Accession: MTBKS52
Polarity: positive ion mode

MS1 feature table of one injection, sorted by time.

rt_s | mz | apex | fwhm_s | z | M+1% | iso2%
491 | 154.999 | 2.4e1 | 7 | - | - | -
491 | 131.978 | 5.8e0 | 6 | - | - | -
491 | 186.963 | 6.0e1 | 12 | - | - | -
492 | 156.972 | 1.8e1 | 5 | - | - | -
492 | 1469.725 | 4.6e0 | 4 | - | - | -
492 | 115.963 | 2.3e1 | 4 | - | - | -
493 | 155.995 | 5.1e0 | 5 | - | - | -
493 | 110.018 | 3.1e1 | 9 | - | - | -
494 | 114.080 | 1.3e1 | 4 | - | - | -
494 | 1165.814 | 3.0e0 | 4 | - | - | -
495 | 112.018 | 6.2e1 | 26 | - | - | -
495 | 1279.590 | 7.1e0 | 5 | - | - | -
495 | 145.929 | 1.0e1 | 4 | - | - | -
496 | 115.969 | 2.7e1 | 5 | - | - | -
496 | 126.972 | 1.1e1 | 4 | - | - | -
496 | 114.973 | 1.3e1 | 5 | - | - | -
496 | 338.275 | 4.1e0 | 4 | - | - | -
497 | 313.294 | 1.9e1 | 3 | - | - | -
497 | 1469.457 | 9.1e0 | 5 | - | - | -
497 | 101.505 | 5.8e0 | 2 | - | - | -
497 | 171.994 | 1.8e1 | 8 | - | - | -
498 | 193.166 | 1.1e1 | 3 | - | - | -
499 | 111.985 | 3.6e1 | 4 | - | - | -
499 | 331.087 | 3.0e0 | 5 | - | - | -
499 | 100.510 | 2.6e1 | 10 | - | - | -
500 | 507.291 | 5.1e0 | 5 | - | - | -
500 | 158.003 | 7.8e0 | 4 | - | - | -
500 | 114.076 | 6.1e0 | 5 | - | - | -
501 | 156.977 | 1.5e1 | 5 | - | - | -
501 | 131.093 | 5.1e0 | 5 | - | - | -
501 | 141.005 | 9.3e0 | 6 | - | - | -
502 | 111.521 | 2.0e1 | 4 | - | - | -
503 | 113.016 | 1.2e1 | 3 | - | - | -
503 | 371.319 | 5.1e0 | 4 | - | - | -
504 | 295.227 | 2.2e1 | 4 | - | - | -
504 | 101.504 | 9.1e0 | 2 | - | - | -
504 | 141.959 | 5.0e1 | 5 | - | - | -
504 | 353.243 | 3.8e1 | 6 | - | - | -
504 | 184.983 | 1.6e1 | 6 | - | - | -
504 | 145.932 | 1.3e1 | 4 | - | - | -
